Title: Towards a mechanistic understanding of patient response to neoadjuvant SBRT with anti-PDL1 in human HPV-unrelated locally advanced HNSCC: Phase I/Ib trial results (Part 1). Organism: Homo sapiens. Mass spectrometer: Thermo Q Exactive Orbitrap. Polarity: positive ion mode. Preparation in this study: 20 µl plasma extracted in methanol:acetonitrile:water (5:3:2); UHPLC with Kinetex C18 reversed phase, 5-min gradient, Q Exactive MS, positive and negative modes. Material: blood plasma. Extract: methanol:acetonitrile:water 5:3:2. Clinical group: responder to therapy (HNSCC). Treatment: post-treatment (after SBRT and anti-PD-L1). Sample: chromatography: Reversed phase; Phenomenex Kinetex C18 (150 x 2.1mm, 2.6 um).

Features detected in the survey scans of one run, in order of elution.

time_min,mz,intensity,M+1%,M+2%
0.56,159.014,1.1e5,-,-
0.56,92.043,1.1e5,-,-
0.57,310.953,3.5e5,-,-
0.57,142.052,3.3e5,-,-
0.57,86.993,2.9e5,-,-
0.57,195.061,2.7e5,-,-
0.57,68.983,2.5e5,-,-
0.57,71.530,2.3e5,-,-
0.57,142.034,2.3e5,-,-
0.57,149.016,2.2e5,-,-
0.57,126.537,2.2e5,-,-
0.57,170.012,2.1e5,-,-
0.57,84.038,2.1e5,-,-
0.57,160.524,2.0e5,-,-
0.57,177.024,2.0e5,-,-
0.57,211.039,2.0e5,-,-
0.57,214.984,2.0e5,-,-
0.57,156.014,1.9e5,-,-
0.57,107.040,1.7e5,-,-
0.57,106.029,1.5e5,-,-
0.57,172.045,1.4e5,-,-
0.57,107.031,1.3e5,-,-
0.57,65.012,1.3e5,-,-
0.57,101.053,1.1e5,-,-
0.57,104.532,1.1e5,-,-
0.57,66.020,8.8e4,-,-
0.57,193.028,8.5e4,-,-
0.57,241.964,3.5e5,-,-
0.57,114.559,3.1e5,-,-
0.57,198.940,2.9e5,-,-
0.57,140.002,2.6e5,-,-
0.57,181.029,2.4e5,-,-
0.57,238.000,2.4e5,-,-
0.57,115.087,2.2e5,-,-
0.57,196.973,2.0e5,-,-
0.57,147.516,1.9e5,-,-
0.57,168.010,1.9e5,-,-
0.57,109.042,1.6e5,-,-
0.57,80.989,1.5e5,-,-
0.57,140.010,1.3e5,-,-
0.57,157.005,1.3e5,-,-
0.57,168.513,1.3e5,-,-
0.57,147.999,1.1e5,-,-
0.57,155.505,8.4e4,-,-
0.58,81.015,3.0e5,-,-
0.58,88.525,2.7e5,-,-
0.58,326.931,2.3e5,-,-
0.58,158.012,2.1e5,-,-
0.58,213.018,1.6e5,-,-
0.58,180.044,1.5e5,-,-
0.58,112.038,1.3e5,-,-
0.58,526.843,1.2e5,-,-
0.58,437.911,1.2e5,-,-
0.58,80.017,1.1e5,-,-
0.58,111.538,1.1e5,-,-
0.58,74.976,9.3e4,-,-
0.58,264.960,3.4e5,-,-
0.58,600.847,3.4e5,-,-
0.58,300.915,3.3e5,-,-
0.58,101.528,3.1e5,-,-
0.58,97.534,2.9e5,-,-
0.58,82.020,2.9e5,-,-
0.58,113.036,2.6e5,-,-
0.58,396.885,2.5e5,-,-
0.58,344.875,2.4e5,-,-
0.58,362.886,2.2e5,-,-
0.58,72.029,2.2e5,-,-
0.58,72.010,2.2e5,-,-
0.58,224.927,1.9e5,-,-
0.58,111.537,1.9e5,-,-
0.58,201.073,1.7e5,-,-
0.58,394.918,1.7e5,-,-
0.58,177.996,1.6e5,-,-
0.58,130.492,1.6e5,-,-
0.58,316.970,1.5e5,-,-
0.58,96.535,1.3e5,-,-
0.58,182.902,1.3e5,-,-
0.58,157.028,1.1e5,-,-
0.58,278.893,1.1e5,-,-
0.58,268.925,8.9e4,-,-
0.58,130.526,8.5e4,-,-
0.59,304.895,3.3e5,-,-
0.59,894.790,3.3e5,-,-
0.59,674.851,3.1e5,-,-
0.59,261.961,2.7e5,-,-
0.59,810.825,2.3e5,-,-
0.59,468.923,2.0e5,-,-
0.59,962.777,2.0e5,-,-
0.59,400.935,1.9e5,-,-
0.59,878.812,1.6e5,-,-
0.59,118.984,1.6e5,-,-
0.59,90.020,1.4e5,-,-
0.59,719.840,1.4e5,-,-
0.60,730.838,3.2e5,-,-
0.60,798.826,2.8e5,-,-
0.60,662.852,2.2e5,-,-
0.60,866.813,2.1e5,-,-
0.60,292.914,2.0e5,-,-
0.60,440.870,1.9e5,-,-
0.60,427.067,1.7e5,-,-
0.60,790.837,1.6e5,-,-
0.60,576.844,1.1e5,-,-
0.60,154.907,8.9e4,-,-
0.60,301.140,3.3e5,-,-
0.60,748.855,3.1e5,-,-
0.60,816.842,3.0e5,-,-
0.60,406.952,3.0e5,-,-
0.60,741.834,2.6e5,-,-
0.60,700.355,2.4e5,-,-
0.60,843.814,2.3e5,-,-
0.60,884.829,2.2e5,-,-
0.60,725.858,2.0e5,-,-
0.60,263.056,1.9e5,-,-
0.60,110.072,1.8e5,-,-
0.60,911.801,1.7e5,-,-
0.60,904.316,1.6e5,-,-
0.60,877.808,1.6e5,-,-
0.60,508.857,1.4e5,-,-
0.60,673.847,1.3e5,-,-
0.60,137.009,1.2e5,-,-
0.60,644.831,1.1e5,-,-
0.60,209.115,9.7e4,-,-
0.61,313.035,3.5e5,-,-
0.61,633.149,3.5e5,65,38
0.61,971.802,3.2e5,-,-
0.61,597.873,3.1e5,-,-
0.61,707.840,2.2e5,-,-
0.61,836.330,2.0e5,-,-
0.61,734.349,2.0e5,64,-
0.61,809.821,1.9e5,-,-
0.61,463.025,1.8e5,-,-
0.61,338.964,1.8e5,-,-
0.61,531.013,1.7e5,-,-
0.61,245.048,1.6e5,-,-
0.61,691.863,1.4e5,-,-
0.61,259.064,1.4e5,-,-
0.61,861.834,1.2e5,-,-
0.61,381.023,1.1e5,-,-
0.61,157.083,9.8e4,-,-
0.61,542.927,3.1e5,-,-
0.61,161.128,2.7e5,-,-
0.61,610.914,2.4e5,-,-
0.61,746.888,2.2e5,-,-
0.61,336.015,1.9e5,-,-
0.61,195.099,1.8e5,-,-
0.61,678.901,1.8e5,-,-
0.61,813.331,1.7e5,-,-
0.61,649.123,1.6e5,-,-
0.61,449.010,1.6e5,-,-
0.61,516.997,1.3e5,-,-
0.61,214.056,1.1e5,-,-
0.61,187.013,1.1e5,-,-
0.62,901.809,3.4e5,71,-
0.62,575.104,2.8e5,58,29
0.62,268.961,2.6e5,-,-
0.62,935.803,2.6e5,-,-
0.62,601.383,2.1e5,-,-
0.62,199.990,2.0e5,-,-
0.62,501.086,2.0e5,-,-
0.62,380.897,1.9e5,-,-
0.62,306.977,1.6e5,-,-
0.62,101.004,1.5e5,-,-
0.62,192.074,1.4e5,-,-
0.62,286.951,1.4e5,-,-
0.62,181.083,1.3e5,-,-
0.62,189.134,1.3e5,-,-
0.62,168.063,9.1e4,-,-
0.62,167.068,8.7e4,-,-
0.62,459.939,3.5e5,-,-
0.62,82.027,3.4e5,-,-
0.62,391.952,2.9e5,-,-
0.62,258.899,2.9e5,-,-
0.62,527.927,2.6e5,-,-
0.62,595.914,2.4e5,-,-
0.62,598.964,2.1e5,-,-
0.62,122.925,1.8e5,-,-
0.62,186.073,1.4e5,-,-
0.62,171.062,1.4e5,-,-
0.62,255.120,1.1e5,-,-
0.62,187.049,1.0e5,-,-
0.62,152.068,9.1e4,-,-
0.62,444.929,8.0e4,-,-
0.63,428.996,3.5e5,-,-
0.63,286.907,3.2e5,-,-
0.63,240.967,2.8e5,-,-
0.63,280.092,2.0e5,-,-
0.63,150.932,1.8e5,-,-
0.63,376.941,1.2e5,-,-
0.63,344.865,3.3e5,-,-
0.63,116.993,3.2e5,-,-
0.63,207.014,2.1e5,-,-
0.63,293.021,2.0e5,-,-
0.63,278.893,1.2e5,-,-
0.63,176.029,1.2e5,-,-
0.64,274.881,3.5e5,-,-
0.64,316.986,3.2e5,-,-
0.64,152.022,3.2e5,-,-
0.64,400.827,2.6e5,-,-
0.64,200.068,2.2e5,-,-
0.64,308.954,2.2e5,-,-
0.64,402.824,2.1e5,-,-
0.64,276.878,2.0e5,-,-
0.64,298.052,1.6e5,-,-
0.64,499.033,3.3e5,-,-
0.64,192.024,3.1e5,-,-
0.64,494.842,2.9e5,-,-
0.64,200.859,2.8e5,-,-
0.64,214.006,2.7e5,-,-
0.64,365.105,2.6e5,-,-
0.64,133.061,2.6e5,-,-
0.64,264.852,2.6e5,-,-
0.64,441.074,2.4e5,-,-
0.64,271.964,2.1e5,-,-
0.64,250.996,1.9e5,-,-
0.64,314.779,1.8e5,-,-
0.64,175.058,1.8e5,-,-
0.64,284.995,1.6e5,-,-
0.64,221.988,1.5e5,-,-
0.64,115.039,1.4e5,-,-
0.64,374.734,1.1e5,-,-
0.65,276.119,3.0e5,-,-
0.65,179.048,2.7e5,-,-
0.65,141.066,2.2e5,-,-
0.65,99.043,1.7e5,-,-
0.65,298.100,1.6e5,-,-
0.65,380.922,1.6e5,-,-
0.65,143.081,1.4e5,-,-
0.65,170.042,1.0e5,-,-
0.65,155.043,3.5e5,-,-
0.65,148.004,3.2e5,-,-
0.65,88.113,3.2e5,-,-
0.65,164.074,3.1e5,-,-
0.65,124.076,3.1e5,-,-
0.65,188.128,2.9e5,-,-
0.65,113.035,2.8e5,-,-
0.65,189.073,2.7e5,-,-
0.65,80.050,2.2e5,-,-
0.65,194.118,2.1e5,-,-
0.65,214.051,2.1e5,-,-
0.65,186.018,2.0e5,-,-
0.65,157.097,1.8e5,-,-
0.65,195.024,1.8e5,-,-
0.65,248.149,1.7e5,-,-
0.65,97.077,1.5e5,-,-
0.65,142.048,1.2e5,-,-
0.65,170.080,1.0e5,-,-
0.65,205.082,1.0e5,-,-
0.65,69.034,7.0e4,-,-
0.66,328.916,3.5e5,-,-
0.66,210.050,3.4e5,-,-
0.66,265.023,3.1e5,-,-
0.66,154.084,3.1e5,-,-
0.66,188.035,2.9e5,-,-
0.66,121.040,2.8e5,-,-
0.66,263.014,2.8e5,-,-
0.66,69.071,2.8e5,-,-
0.66,244.154,2.8e5,-,-
0.66,241.154,2.5e5,-,-
0.66,137.987,2.5e5,-,-
0.66,181.071,2.3e5,-,-
0.66,151.039,2.2e5,-,-
0.66,141.959,2.1e5,-,-
0.66,260.949,2.0e5,-,-
0.66,231.084,2.0e5,-,-
0.66,178.134,1.8e5,-,-
0.66,170.117,1.8e5,-,-
0.66,112.040,1.8e5,-,-
0.66,97.534,1.7e5,-,-
0.66,181.009,1.7e5,-,-
0.66,178.086,1.7e5,-,-
0.66,293.098,1.5e5,-,-
0.66,88.040,1.4e5,-,-
0.66,370.073,1.4e5,-,-
0.66,98.919,1.2e5,-,-
0.66,158.081,1.2e5,-,-
0.66,149.060,1.1e5,-,-
0.66,219.047,1.1e5,-,-
0.66,111.537,1.1e5,-,-
0.66,97.029,1.0e5,-,-
0.66,188.071,3.5e5,-,-
0.66,232.154,3.3e5,-,-
0.66,158.003,2.0e5,-,-
0.66,209.092,1.9e5,-,-
0.66,658.739,1.5e5,-,-
0.67,110.020,3.2e5,-,-
0.67,98.513,1.6e5,-,-
0.67,122.547,1.4e5,-,-
0.67,111.021,1.2e5,-,-
0.67,310.998,9.7e4,-,-
0.67,383.095,6.8e4,-,-
0.68,258.865,2.3e5,-,-
0.68,224.885,2.3e5,-,-
0.68,200.906,2.1e5,-,-
0.68,380.969,2.0e5,-,-
0.68,180.904,1.8e5,-,-
0.68,124.938,1.7e5,-,-
0.68,280.847,1.6e5,-,-
0.68,727.834,1.4e5,-,-
0.68,260.862,1.4e5,-,-
0.68,181.026,1.2e5,-,-
0.68,729.839,1.2e5,-,-
0.68,284.888,1.1e5,-,-
0.68,282.844,1.1e5,-,-
0.68,121.975,1.0e5,-,-
0.68,320.865,9.4e4,-,-
0.68,127.979,7.6e4,-,-
0.68,191.909,1.0e5,-,-
0.68,173.916,6.6e4,-,-
0.68,307.997,5.3e4,-,-
0.69,86.061,2.3e5,-,-
0.69,614.776,1.9e5,-,-
0.69,163.060,1.9e5,-,-
0.69,172.956,1.6e5,-,-
0.69,183.974,1.5e5,-,-
0.69,186.954,1.0e5,-,-
0.69,188.951,9.4e4,-,-
0.69,582.206,8.3e4,-,-
0.69,193.907,8.1e4,-,-
0.69,99.081,6.1e4,-,-
0.69,646.802,5.3e4,-,-
0.69,169.006,4.6e4,-,-
0.69,180.086,2.9e5,-,-
0.69,673.850,1.9e5,-,-
0.69,156.984,1.7e5,-,-
0.69,158.922,1.2e5,-,-
0.69,84.058,1.1e5,-,-
0.69,687.865,1.0e5,-,-
0.69,427.095,7.3e4,-,-
0.69,593.157,6.7e4,-,-
0.69,347.961,6.5e4,-,-
0.69,168.961,6.5e4,-,-
0.69,382.865,6.2e4,-,-
0.69,111.081,5.0e4,-,-
0.69,188.092,4.5e4,-,-
0.71,171.076,1.8e5,-,-
0.71,157.061,1.5e5,-,-
0.71,240.925,1.3e5,-,-
0.71,124.051,1.1e5,-,-
0.71,181.999,1.0e5,-,-
0.71,127.075,8.5e4,-,-
0.71,100.051,6.9e4,-,-
0.71,121.101,3.7e4,-,-
0.71,268.104,2.6e5,-,-
0.71,445.119,2.1e5,40,-
0.71,75.045,1.1e5,-,-
0.71,183.996,1.0e5,-,-
0.71,716.025,7.9e4,-,-
0.71,241.216,7.9e4,-,-
0.71,199.180,6.6e4,-,-
0.71,349.958,6.4e4,-,-
0.71,115.958,5.8e4,-,-
0.71,367.991,5.4e4,-,-
0.71,223.988,5.3e4,-,-
0.71,261.037,5.3e4,-,-
0.71,144.138,5.2e4,-,-
0.71,228.232,4.6e4,-,-
0.71,210.009,4.0e4,-,-
0.71,538.147,3.8e4,-,-
0.71,131.070,3.7e4,-,-
0.71,172.169,3.7e4,-,-
0.72,343.005,1.7e5,-,-
0.72,201.984,1.6e5,-,-
0.72,218.984,1.5e5,-,-
0.72,131.010,1.5e5,-,-
0.72,153.021,1.2e5,-,-
0.72,345.002,1.1e5,-,-
0.72,142.086,1.0e5,-,-
0.72,187.071,8.6e4,-,-
0.72,341.008,8.4e4,-,-
0.72,174.149,8.3e4,-,-
0.72,137.065,8.1e4,-,-
0.72,718.021,7.6e4,-,-
0.72,720.018,6.7e4,-,-
0.72,158.154,6.7e4,-,-
0.72,158.981,6.2e4,-,-
0.72,346.999,5.0e4,-,-
0.72,234.956,4.9e4,-,-
0.72,172.206,4.7e4,-,-
0.72,202.107,4.1e4,-,-
0.72,165.031,1.9e5,-,-
0.72,125.071,1.4e5,-,-
0.72,711.069,1.4e5,-,-
0.72,340.047,1.3e5,-,-
0.72,179.040,9.7e4,-,-
0.72,177.043,9.5e4,-,-
0.72,100.040,8.7e4,-,-
0.72,336.053,8.3e4,-,-
0.72,342.044,5.3e4,-,-
0.72,116.011,5.1e4,-,-
0.72,187.133,4.0e4,-,-
0.72,181.037,3.7e4,-,-
0.72,283.049,3.4e4,-,-
0.74,105.001,5.5e4,-,-
0.75,713.066,1.8e5,-,-
0.75,338.050,1.6e5,-,-
0.75,102.092,1.5e5,-,-
0.75,715.063,1.4e5,-,-
0.75,381.986,1.2e5,-,-
0.75,125.082,1.2e5,-,-
0.75,140.070,1.2e5,-,-
